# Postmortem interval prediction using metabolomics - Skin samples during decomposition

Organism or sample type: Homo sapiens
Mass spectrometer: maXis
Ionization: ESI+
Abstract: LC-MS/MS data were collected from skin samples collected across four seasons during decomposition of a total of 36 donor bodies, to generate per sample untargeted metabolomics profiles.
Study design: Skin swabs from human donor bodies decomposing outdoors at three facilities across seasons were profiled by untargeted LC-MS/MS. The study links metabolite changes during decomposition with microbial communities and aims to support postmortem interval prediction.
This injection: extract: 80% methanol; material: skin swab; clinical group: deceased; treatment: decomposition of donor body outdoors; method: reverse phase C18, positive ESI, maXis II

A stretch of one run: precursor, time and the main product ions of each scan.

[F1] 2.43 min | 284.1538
95.078 : 30, 97.066 : 25, 99.077 : 67, 111.107 : 26, 114.140 : 36
123.078 : 27, 129.087 : 31, 139.104 : 32, 172.062 : 64, 178.003 : 30
181.158 : 29, 207.085 : 29, 209.122 : 49, 210.084 : 26, 237.046 : 31
237.103 : 29, 247.106 : 30, 247.248 : 51, 249.113 : 27, 249.149 : 55
261.044 : 29, 265.135 : 100, 265.258 : 49, 266.140 : 57, 267.123 : 76
267.178 : 33, 267.257 : 25, 282.140 : 26

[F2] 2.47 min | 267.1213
99.078 : 19, 111.080 : 20, 121.105 : 16, 141.131 : 14, 165.008 : 23
166.043 : 22, 166.092 : 14, 168.107 : 14, 172.128 : 19, 189.057 : 13
189.133 : 17, 199.080 : 15, 203.067 : 19, 208.027 : 15, 209.122 : 13
210.126 : 15, 219.099 : 13, 222.119 : 14, 230.079 : 13, 231.111 : 19
233.117 : 14, 249.110 : 100, 250.100 : 14, 251.133 : 13, 251.164 : 14
257.057 : 14, 260.122 : 17, 265.210 : 13

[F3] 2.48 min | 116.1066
116.089 : 59, 116.107 : 100

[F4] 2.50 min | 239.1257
97.025 : 9, 97.071 : 8, 105.036 : 30, 117.091 : 14, 120.086 : 10
123.108 : 14, 162.970 : 11, 163.043 : 17, 163.076 : 100, 164.079 : 9
169.079 : 6, 170.115 : 10, 181.056 : 7, 211.045 : 8, 211.139 : 6
221.063 : 4, 221.093 : 7, 235.003 : 9, 237.102 : 13, 239.123 : 71

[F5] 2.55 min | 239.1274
97.063 : 28, 100.068 : 26, 105.006 : 20, 105.032 : 28, 137.072 : 20
163.038 : 14, 163.051 : 14, 163.080 : 100, 163.993 : 21, 164.081 : 63
165.049 : 23, 165.090 : 5, 170.035 : 24, 171.064 : 17, 173.193 : 24
175.129 : 7, 177.044 : 20, 181.085 : 28, 193.174 : 12, 195.110 : 25
204.161 : 12, 211.943 : 19, 221.108 : 38, 223.132 : 46, 223.208 : 10
223.796 : 7, 233.062 : 17

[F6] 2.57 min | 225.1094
95.049 : 5, 95.083 : 4, 98.984 : 7, 99.087 : 5, 107.047 : 7
109.050 : 5, 113.056 : 9, 119.085 : 9, 131.086 : 6, 135.082 : 5
135.974 : 6, 137.071 : 6, 149.080 : 4, 164.068 : 10, 166.052 : 7
169.078 : 5, 178.085 : 11, 179.110 : 7, 189.137 : 11, 197.153 : 5
207.070 : 5, 207.090 : 6, 207.115 : 10, 207.142 : 9, 208.145 : 6
209.118 : 5, 209.146 : 8, 225.110 : 100

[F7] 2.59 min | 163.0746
105.034 : 36, 163.077 : 100

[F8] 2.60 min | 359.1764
105.037 : 38, 109.068 : 13, 153.002 : 13, 157.064 : 22, 163.077 : 100
164.075 : 23, 166.055 : 13, 171.119 : 11, 174.045 : 15, 174.075 : 12
179.070 : 17, 185.113 : 17, 216.103 : 13, 231.026 : 12, 250.106 : 13
264.150 : 14, 278.204 : 14, 293.090 : 12, 298.115 : 11, 304.111 : 14
317.138 : 14, 341.178 : 19, 341.215 : 17, 343.147 : 11, 355.113 : 12
357.033 : 17, 357.202 : 17, 359.176 : 26

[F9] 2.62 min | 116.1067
108.962 : 8, 116.109 : 100

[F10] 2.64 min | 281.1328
99.078 : 31, 125.055 : 27, 157.089 : 28, 167.143 : 33, 175.092 : 39
177.114 : 28, 182.134 : 34, 183.101 : 29, 200.080 : 30, 213.038 : 28
215.037 : 28, 215.134 : 30, 225.112 : 28, 229.124 : 28, 231.060 : 100
235.049 : 31, 235.107 : 29, 245.173 : 30, 247.102 : 34, 249.053 : 61
249.161 : 29, 251.052 : 31, 254.070 : 42, 255.080 : 38, 261.164 : 46
262.092 : 31, 265.146 : 67, 279.114 : 64

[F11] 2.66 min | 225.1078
95.069 : 11, 95.090 : 18, 99.043 : 40, 100.048 : 10, 105.033 : 22
113.086 : 18, 121.013 : 8, 123.114 : 10, 131.006 : 10, 135.083 : 10
143.106 : 12, 147.113 : 13, 149.025 : 8, 155.104 : 8, 173.115 : 12
179.137 : 11, 181.080 : 11, 181.123 : 13, 182.107 : 14, 183.119 : 9
191.154 : 11, 207.095 : 10, 207.117 : 13, 207.139 : 40, 208.104 : 10
208.135 : 16, 209.149 : 24, 225.111 : 100

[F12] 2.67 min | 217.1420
97.106 : 22, 105.030 : 14, 135.062 : 9, 153.088 : 14, 156.102 : 10
172.057 : 14, 196.982 : 10, 199.124 : 12, 199.139 : 13, 201.118 : 19
215.021 : 8, 217.142 : 100

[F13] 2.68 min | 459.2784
89.061 : 31, 133.086 : 55, 163.048 : 7, 170.065 : 8, 175.089 : 9
177.110 : 47, 178.088 : 8, 178.115 : 9, 181.058 : 7, 205.051 : 8
221.130 : 14, 233.067 : 13, 239.108 : 9, 239.153 : 10, 246.130 : 7
257.137 : 8, 261.095 : 14, 277.194 : 7, 283.174 : 11, 315.080 : 9
353.215 : 7, 359.011 : 7, 371.239 : 13, 380.155 : 8, 415.256 : 22
417.254 : 8, 439.208 : 8, 459.273 : 100

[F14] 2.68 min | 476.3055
104.037 : 6, 107.081 : 8, 117.094 : 9, 133.081 : 8, 163.032 : 16
164.064 : 7, 170.994 : 8, 177.107 : 19, 178.122 : 6, 223.137 : 9
233.078 : 28, 241.143 : 7, 253.084 : 7, 257.116 : 7, 261.102 : 11
265.145 : 11, 265.172 : 7, 267.055 : 6, 267.085 : 7, 267.151 : 100
268.167 : 14, 293.104 : 11, 312.191 : 8, 327.195 : 6, 427.159 : 6
459.162 : 7, 459.270 : 81, 460.272 : 11

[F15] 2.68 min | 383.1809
89.056 : 31, 133.103 : 44, 177.141 : 39, 181.053 : 37, 193.101 : 32
197.047 : 37, 207.109 : 44, 212.093 : 37, 275.146 : 34, 277.096 : 50
277.137 : 60, 277.155 : 66, 296.163 : 36, 309.101 : 37, 319.134 : 33
321.171 : 47, 322.068 : 35, 322.126 : 41, 323.147 : 47, 323.229 : 32
330.117 : 34, 347.152 : 87, 348.088 : 33, 365.169 : 100, 366.158 : 38
366.185 : 47, 381.187 : 63, 381.225 : 63

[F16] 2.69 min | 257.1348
89.058 : 24, 113.064 : 23, 114.105 : 13, 125.101 : 20, 137.143 : 24
148.109 : 17, 162.100 : 14, 163.077 : 34, 167.100 : 15, 176.076 : 19
179.006 : 13, 197.084 : 16, 198.180 : 83, 199.035 : 13, 214.121 : 22
215.031 : 30, 225.103 : 16, 229.086 : 17, 233.055 : 30, 234.037 : 31
239.090 : 20, 239.129 : 28, 239.168 : 16, 240.045 : 14, 241.150 : 18
251.057 : 34, 255.230 : 13, 257.138 : 100

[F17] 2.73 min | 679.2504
212.091 : 1, 220.031 : 1, 243.087 : 1, 284.089 : 1, 322.203 : 1
335.146 : 3, 337.103 : 50, 338.109 : 9, 365.027 : 4, 365.137 : 100
366.136 : 21, 367.097 : 1, 367.134 : 3, 367.213 : 2, 375.220 : 1

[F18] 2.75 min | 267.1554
102.075 : 3, 103.051 : 3, 107.082 : 5, 121.026 : 3, 123.042 : 4
132.085 : 3, 154.118 : 3, 159.074 : 4, 165.160 : 3, 170.018 : 3
170.111 : 3, 189.097 : 2, 207.089 : 6, 212.126 : 2, 218.068 : 3
219.098 : 4, 225.111 : 4, 230.128 : 3, 233.066 : 3, 237.083 : 3
249.107 : 28, 249.163 : 4, 250.080 : 4, 250.109 : 2, 251.139 : 2
265.112 : 3, 265.253 : 2, 267.152 : 100

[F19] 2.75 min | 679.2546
142.163 : 1, 164.069 : 1, 167.068 : 1, 184.015 : 1, 185.085 : 1
188.113 : 1, 271.081 : 1, 277.100 : 1, 334.155 : 1, 335.063 : 1
337.103 : 58, 338.110 : 9, 339.116 : 2, 339.142 : 2, 364.962 : 1
365.135 : 100, 366.139 : 26, 366.188 : 1, 367.146 : 7, 367.193 : 2
368.117 : 1, 368.146 : 1

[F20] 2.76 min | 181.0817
107.085 : 14, 113.058 : 10, 128.975 : 7, 142.026 : 4, 150.055 : 9
157.980 : 4, 159.968 : 6, 165.046 : 6, 181.083 : 100

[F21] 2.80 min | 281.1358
93.063 : 31, 105.029 : 50, 111.118 : 42, 123.046 : 47, 139.074 : 31
141.062 : 33, 165.103 : 37, 167.134 : 52, 169.072 : 28, 182.072 : 29
183.098 : 29, 195.091 : 34, 205.100 : 25, 205.122 : 30, 207.084 : 34
217.127 : 29, 235.032 : 30, 238.103 : 37, 244.173 : 35, 247.113 : 23
247.244 : 57, 257.071 : 26, 264.244 : 28, 265.080 : 28, 265.146 : 100
265.174 : 38, 279.094 : 32, 279.157 : 32

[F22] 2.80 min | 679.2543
225.091 : 1, 243.098 : 2, 257.135 : 1, 284.084 : 1, 309.112 : 1
337.101 : 46, 337.157 : 2, 338.103 : 9, 338.214 : 1, 339.106 : 1
339.138 : 2, 347.177 : 1, 351.165 : 1, 365.028 : 2, 365.137 : 100
366.135 : 24, 367.138 : 4, 369.201 : 1, 369.235 : 1, 381.159 : 1
431.050 : 1, 439.094 : 1, 516.214 : 1, 532.156 : 1, 676.205 : 1

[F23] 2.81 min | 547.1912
85.028 : 3, 133.104 : 4, 167.063 : 3, 181.102 : 3, 203.030 : 4
221.128 : 3, 233.022 : 3, 233.074 : 19, 261.118 : 3, 268.097 : 3
268.154 : 3, 273.059 : 3, 283.167 : 5, 285.053 : 3, 291.122 : 4
307.155 : 3, 308.158 : 3, 323.135 : 3, 335.127 : 3, 337.033 : 12
337.101 : 100, 338.107 : 23, 341.175 : 3, 343.099 : 3, 365.128 : 8
419.126 : 3, 447.206 : 3, 496.197 : 3

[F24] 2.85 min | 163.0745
103.047 : 18, 105.013 : 23, 105.037 : 95, 123.041 : 15, 163.072 : 100

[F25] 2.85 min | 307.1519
99.046 : 53, 127.030 : 55, 136.068 : 55, 149.069 : 46, 167.073 : 47
170.114 : 67, 179.104 : 100, 181.040 : 58, 187.059 : 52, 196.114 : 37
209.100 : 50, 219.072 : 60, 227.131 : 47, 232.137 : 44, 233.139 : 70
245.120 : 48, 251.012 : 42, 252.050 : 48, 257.102 : 77, 271.172 : 40
277.211 : 48, 286.113 : 45, 287.074 : 60, 289.148 : 86, 289.221 : 42
293.064 : 65, 303.180 : 53, 305.142 : 53

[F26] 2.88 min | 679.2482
109.092 : 1, 151.058 : 2, 163.035 : 1, 181.047 : 2, 209.070 : 2
215.071 : 2, 243.105 : 2, 249.103 : 1, 250.114 : 1, 285.118 : 2
321.068 : 1, 335.145 : 4, 336.918 : 2, 337.101 : 47, 338.104 : 13
339.095 : 2, 339.119 : 2, 339.181 : 2, 341.022 : 2, 343.068 : 1
349.127 : 1, 365.059 : 4, 365.134 : 100, 366.137 : 13, 367.141 : 4
367.216 : 3, 369.224 : 2, 447.125 : 2

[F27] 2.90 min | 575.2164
85.021 : 11, 149.064 : 11, 151.040 : 11, 177.097 : 10, 181.038 : 10
216.994 : 14, 217.110 : 10, 225.067 : 11, 233.083 : 42, 235.085 : 20
237.052 : 10, 249.106 : 16, 261.103 : 44, 262.094 : 11, 263.125 : 12
265.132 : 10, 280.938 : 11, 284.106 : 15, 287.030 : 16, 290.289 : 10
319.094 : 14, 335.051 : 11, 337.113 : 67, 338.094 : 14, 365.133 : 100
366.139 : 17, 367.211 : 13, 575.212 : 63

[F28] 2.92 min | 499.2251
151.039 : 1, 174.063 : 2, 181.053 : 7, 185.084 : 1, 185.108 : 2
186.088 : 2, 186.179 : 1, 235.154 : 2, 243.004 : 1, 245.220 : 1
258.134 : 1, 261.111 : 2, 267.150 : 3, 268.161 : 1, 283.150 : 1
291.106 : 2, 293.137 : 2, 305.186 : 1, 332.146 : 1, 335.069 : 1
336.957 : 1, 337.103 : 100, 337.169 : 2, 338.109 : 19, 339.105 : 4
340.123 : 1, 343.105 : 3, 496.189 : 2

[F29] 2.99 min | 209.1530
99.042 : 43, 105.031 : 74, 106.863 : 9, 115.075 : 13, 119.088 : 19
120.080 : 19, 123.080 : 20, 125.053 : 6, 127.081 : 19, 128.114 : 13
133.094 : 14, 135.082 : 11, 139.074 : 15, 139.114 : 10, 148.125 : 8
149.063 : 100, 151.111 : 10, 163.056 : 22, 174.987 : 17, 175.140 : 9
177.047 : 16, 181.083 : 20, 183.142 : 17, 184.973 : 19, 190.132 : 14
191.107 : 33, 191.136 : 4, 192.079 : 19

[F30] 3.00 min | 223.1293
119.086 : 9, 143.110 : 8, 161.088 : 6, 163.113 : 9, 165.075 : 7
169.083 : 9, 206.083 : 6, 206.121 : 6, 207.034 : 5, 223.129 : 100

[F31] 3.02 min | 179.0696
84.086 : 5, 107.072 : 3, 115.056 : 3, 119.047 : 9, 147.026 : 8
147.044 : 7, 148.040 : 4, 161.024 : 3, 161.058 : 6, 163.090 : 4
163.133 : 5, 164.047 : 4, 173.042 : 3, 179.068 : 100

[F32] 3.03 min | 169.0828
107.085 : 8, 151.109 : 16, 169.084 : 100

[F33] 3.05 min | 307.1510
85.026 : 2, 113.098 : 2, 139.116 : 1, 141.054 : 1, 155.039 : 1
163.062 : 2, 167.037 : 1, 171.119 : 2, 173.099 : 1, 189.054 : 2
191.058 : 1, 203.061 : 1, 205.110 : 1, 229.127 : 1, 247.046 : 2
263.125 : 2, 268.015 : 2, 269.109 : 2, 271.084 : 2, 271.126 : 2
272.134 : 2, 272.210 : 1, 275.068 : 2, 288.193 : 1, 290.097 : 1
291.167 : 2, 305.132 : 6, 307.148 : 100

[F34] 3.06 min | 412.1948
97.066 : 18, 109.033 : 18, 155.082 : 16, 164.036 : 23, 167.068 : 26
169.076 : 64, 170.069 : 15, 180.057 : 49, 189.100 : 16, 205.144 : 16
211.091 : 33, 219.140 : 18, 223.089 : 20, 225.116 : 20, 226.071 : 100
231.154 : 16, 235.099 : 17, 245.111 : 20, 249.117 : 18, 251.131 : 19
255.126 : 16, 329.129 : 16, 349.178 : 16, 366.168 : 16, 371.138 : 17
410.151 : 18, 410.201 : 20, 412.190 : 85

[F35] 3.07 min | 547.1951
115.960 : 4, 128.143 : 3, 135.082 : 3, 150.062 : 5, 165.096 : 4
167.073 : 3, 214.144 : 4, 232.998 : 4, 233.077 : 21, 233.123 : 4
234.029 : 4, 237.099 : 6, 267.137 : 4, 290.138 : 4, 305.135 : 5
307.151 : 7, 308.159 : 3, 337.104 : 100, 338.021 : 4, 338.110 : 21
339.110 : 4, 361.144 : 7, 361.173 : 5, 365.133 : 3, 399.125 : 4
525.300 : 4, 545.187 : 5, 547.203 : 8

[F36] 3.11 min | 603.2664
181.045 : 1, 209.039 : 3, 227.058 : 14, 228.061 : 2, 245.067 : 17
246.071 : 2, 263.079 : 18, 291.123 : 1, 337.094 : 1, 365.136 : 3
415.031 : 1, 415.163 : 100, 416.167 : 20, 417.163 : 4, 433.120 : 1
433.166 : 3, 434.171 : 1, 603.273 : 2

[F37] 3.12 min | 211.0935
81.030 : 1, 91.052 : 1, 98.979 : 2, 99.005 : 1, 105.035 : 4
110.076 : 1, 125.091 : 1, 135.117 : 1, 147.000 : 1, 149.059 : 18
150.060 : 2, 151.005 : 1, 151.110 : 1, 162.045 : 1, 164.134 : 1
166.092 : 1, 181.087 : 1, 192.111 : 1, 193.084 : 1, 193.098 : 1
193.120 : 1, 211.094 : 100

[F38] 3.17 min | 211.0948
82.038 : 10, 101.025 : 2, 104.993 : 11, 105.037 : 72, 116.058 : 6
122.107 : 9, 127.078 : 21, 133.096 : 8, 136.120 : 9, 146.124 : 3
149.015 : 11, 149.059 : 100, 150.047 : 9, 153.090 : 8, 156.059 : 13
164.117 : 12, 173.128 : 9, 174.127 : 5, 175.113 : 8, 175.140 : 8
181.117 : 18, 182.114 : 9, 192.101 : 7, 193.080 : 10, 193.118 : 13
195.130 : 8, 196.962 : 11, 209.120 : 6

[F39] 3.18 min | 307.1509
85.105 : 4, 97.060 : 4, 108.059 : 4, 114.094 : 4, 121.090 : 8
139.110 : 4, 143.112 : 5, 158.103 : 5, 163.068 : 5, 163.113 : 6
168.069 : 6, 195.077 : 5, 205.041 : 5, 209.036 : 4, 219.055 : 5
250.127 : 3, 251.193 : 4, 267.102 : 4, 271.165 : 4, 272.189 : 6
288.148 : 4, 289.135 : 4, 290.091 : 6, 291.130 : 5, 291.194 : 5
305.131 : 6, 305.229 : 5, 307.148 : 100

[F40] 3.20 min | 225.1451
111.114 : 16, 112.028 : 8, 121.063 : 7, 121.105 : 7, 149.024 : 7
151.114 : 7, 163.023 : 8, 165.164 : 2, 167.062 : 6, 181.121 : 10
191.113 : 9, 207.137 : 17, 208.165 : 9, 209.070 : 7, 209.119 : 21
225.148 : 100

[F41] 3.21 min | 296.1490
94.073 : 10, 99.050 : 11, 99.081 : 14, 114.053 : 10, 125.085 : 9
126.046 : 19, 139.075 : 9, 160.078 : 10, 173.093 : 10, 177.082 : 15
183.144 : 10, 191.103 : 9, 197.134 : 9, 209.130 : 13, 225.105 : 9
234.096 : 11, 236.157 : 9, 237.043 : 13, 237.157 : 10, 256.159 : 12
257.252 : 15, 261.107 : 9, 261.202 : 12, 277.152 : 19, 279.148 : 13
293.038 : 9, 294.188 : 9, 296.151 : 100

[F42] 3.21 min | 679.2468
97.065 : 2, 229.069 : 2, 251.131 : 2, 293.119 : 1, 319.162 : 1
330.157 : 1, 334.171 : 1, 335.173 : 5, 336.184 : 1, 337.002 : 2
337.101 : 57, 338.106 : 10, 339.102 : 1, 339.174 : 1, 339.213 : 1
341.149 : 2, 351.136 : 2, 363.125 : 1, 363.175 : 3, 365.028 : 2
365.135 : 100, 365.193 : 4, 366.067 : 1, 366.139 : 20, 367.141 : 3
367.208 : 2, 383.192 : 1, 409.222 : 1

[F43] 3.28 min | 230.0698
93.068 : 4, 105.035 : 100, 106.038 : 17, 131.083 : 5, 144.999 : 4
145.022 : 10, 149.059 : 24, 149.127 : 6, 150.065 : 21, 151.112 : 4
155.115 : 4, 160.960 : 12, 160.986 : 21, 163.022 : 7, 179.003 : 31
197.010 : 49, 198.017 : 4, 202.016 : 5, 206.065 : 5, 207.054 : 18
208.033 : 5, 212.098 : 15, 213.012 : 5, 215.023 : 59, 215.114 : 4
215.988 : 5, 225.063 : 10, 230.068 : 66

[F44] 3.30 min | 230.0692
98.093 : 15, 104.997 : 16, 105.029 : 43, 107.038 : 21, 135.122 : 18
149.057 : 40, 149.937 : 17, 150.065 : 16, 160.979 : 16, 165.090 : 14
169.051 : 17, 169.090 : 18, 172.108 : 14, 184.139 : 15, 187.046 : 15
195.138 : 25, 197.012 : 29, 207.057 : 25, 211.083 : 15, 211.116 : 18
211.158 : 18, 212.098 : 42, 213.087 : 15, 213.125 : 16, 213.149 : 23
215.022 : 100, 216.019 : 16, 230.066 : 66

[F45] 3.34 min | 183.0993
87.041 : 51, 95.088 : 100, 101.021 : 62, 105.035 : 36, 107.089 : 42
115.981 : 47, 121.097 : 66, 122.995 : 17, 131.091 : 60, 137.088 : 47
139.108 : 51, 141.957 : 58, 158.078 : 33, 159.970 : 91, 161.099 : 32
165.086 : 66, 165.102 : 36, 166.868 : 54, 167.108 : 43, 173.009 : 34
179.104 : 42

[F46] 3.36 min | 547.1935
233.077 : 13, 234.082 : 2, 335.155 : 1, 335.181 : 3, 337.103 : 100
337.204 : 2, 338.106 : 20, 339.095 : 3

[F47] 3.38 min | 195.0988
105.073 : 9, 135.049 : 10, 139.120 : 10, 191.069 : 9, 192.064 : 5
195.096 : 100

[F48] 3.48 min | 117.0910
87.047 : 6, 89.063 : 15, 99.086 : 10, 117.089 : 100

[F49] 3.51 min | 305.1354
97.032 : 8, 107.089 : 7, 133.105 : 6, 137.103 : 7, 144.098 : 5
148.016 : 6, 151.108 : 7, 175.093 : 6, 177.095 : 8, 185.132 : 8
189.095 : 10, 191.105 : 8, 216.097 : 8, 220.125 : 6, 221.104 : 10
223.132 : 11, 237.154 : 6, 239.078 : 6, 239.113 : 7, 262.946 : 8
263.112 : 6, 265.098 : 6, 267.162 : 8, 286.227 : 10, 301.046 : 9
303.090 : 9, 303.221 : 6, 305.133 : 100

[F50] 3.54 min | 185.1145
79.023 : 17, 81.074 : 22, 97.104 : 19, 99.080 : 13, 121.103 : 15
131.031 : 14, 139.110 : 26, 143.999 : 14, 149.083 : 15, 167.009 : 14
167.108 : 10, 167.141 : 8, 168.111 : 9, 169.118 : 13, 181.131 : 18
185.111 : 100

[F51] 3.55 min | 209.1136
86.067 : 5, 105.034 : 20, 105.057 : 5, 107.052 : 5, 121.062 : 4
125.059 : 3, 127.078 : 8, 133.091 : 4, 149.056 : 67, 151.021 : 5
153.089 : 2, 155.070 : 3, 173.139 : 4, 175.148 : 5, 191.090 : 4
191.109 : 5, 192.096 : 2, 193.078 : 4, 199.042 : 4, 209.114 : 100
